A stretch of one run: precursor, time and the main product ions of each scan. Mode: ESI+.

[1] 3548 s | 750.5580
184.0734 100; 707.4991 36; 164.0083 20; 185.0771 19; 146.9816 12; 626.5182 10; 609.5191 10; 587.5400 10; 120.9660 9; 387.2882 9; 186.0778 9; 441.2380 6; 604.5348 4; 305.2833 4; 361.2752 4

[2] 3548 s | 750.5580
707.5791 100; 626.6028 47; 184.0176 46; 625.6089 46; 364.2502 31; 390.3085 29; 392.3275 19; 387.3167 16; 663.4924 14; 609.5950 14; 732.5887 12; 412.2998 10; 184.9762 9; 361.3071 7; 627.6378 6; 708.5622 4

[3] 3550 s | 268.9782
251.3012 100; 233.2915 43; 155.1898 31; 123.0515 21; 223.2001 18; 241.2171 15; 227.2428 13; 211.0595 12; 209.2296 11; 205.1906 8; 129.1040 8; 206.8968 7; 196.1972 6; 139.1450 6; 143.1249 5

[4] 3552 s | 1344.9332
760.7784 100; 1327.8179 57; 663.4546 39; 761.7500 28; 664.5483 21; 1326.1456 19; 1203.8324 13; 607.6108 11; 682.7364 10

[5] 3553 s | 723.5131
599.5906 100; 664.6028 94; 663.4834 35; 608.5208 11; 577.7048 6; 705.7479 5; 607.6708 4

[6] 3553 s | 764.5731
378.3443 100; 184.0807 93; 584.7205 57; 186.0620 39; 185.0517 38; 387.3947 36; 579.7545 25; 602.7711 22; 264.2799 22; 746.8730 19; 664.5882 18; 665.6935 17; 623.6688 13; 236.2137 11; 586.7409 10; 663.6338 8; 406.4800 6; 572.7809 5

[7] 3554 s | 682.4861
665.6077 100; 664.7333 42; 562.8609 9; 584.7573 9; 673.7670 8; 652.1742 7; 622.6616 6; 442.2374 6; 189.0994 5

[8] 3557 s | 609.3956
497.2721 100; 553.3352 59; 496.2698 47; 552.3333 13; 441.2097 12; 609.3976 11; 440.2064 8; 495.2634 6

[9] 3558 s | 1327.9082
664.5209 100; 663.5099 56; 665.4954 52; 608.5057 36; 496.4035 27; 495.3286 26; 552.3647 22; 607.4019 21; 551.3802 20; 609.5585 13; 553.3983 11; 497.4091 11; 439.2812 8; 440.2946 8; 327.0239 4

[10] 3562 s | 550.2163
265.2720 100; 264.2687 93; 221.0845 21; 283.2824 18; 282.2795 17; 252.2687 9; 253.2725 8; 295.1032 8; 239.0953 8; 225.0434 7; 149.0449 5; 369.1219 5; 266.2751 5; 531.5325 5

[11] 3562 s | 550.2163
533.1447 100; 531.7125 42; 369.1781 35; 221.0734 33; 265.2882 28; 264.2910 24; 443.1395 23; 295.1182 20; 519.6890 6; 239.1198 6

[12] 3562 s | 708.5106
552.3322 100; 496.2698 67; 608.3945 56; 551.3286 30; 495.2657 26; 664.4552 13; 607.3914 8; 440.1966 4; 439.1917 4

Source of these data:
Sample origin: Homo sapiens
Instrument: LTQ Orbitrap Velos
Study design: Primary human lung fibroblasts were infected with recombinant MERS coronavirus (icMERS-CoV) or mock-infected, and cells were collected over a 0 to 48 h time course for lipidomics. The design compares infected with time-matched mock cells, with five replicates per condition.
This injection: time: 0 h; method: lipidomics LC-MS/MS, positive mode, HSS T3, LTQ Orbitrap Velos; material: primary lung fibroblasts; treatment: icMERS-CoV infection
Dataset: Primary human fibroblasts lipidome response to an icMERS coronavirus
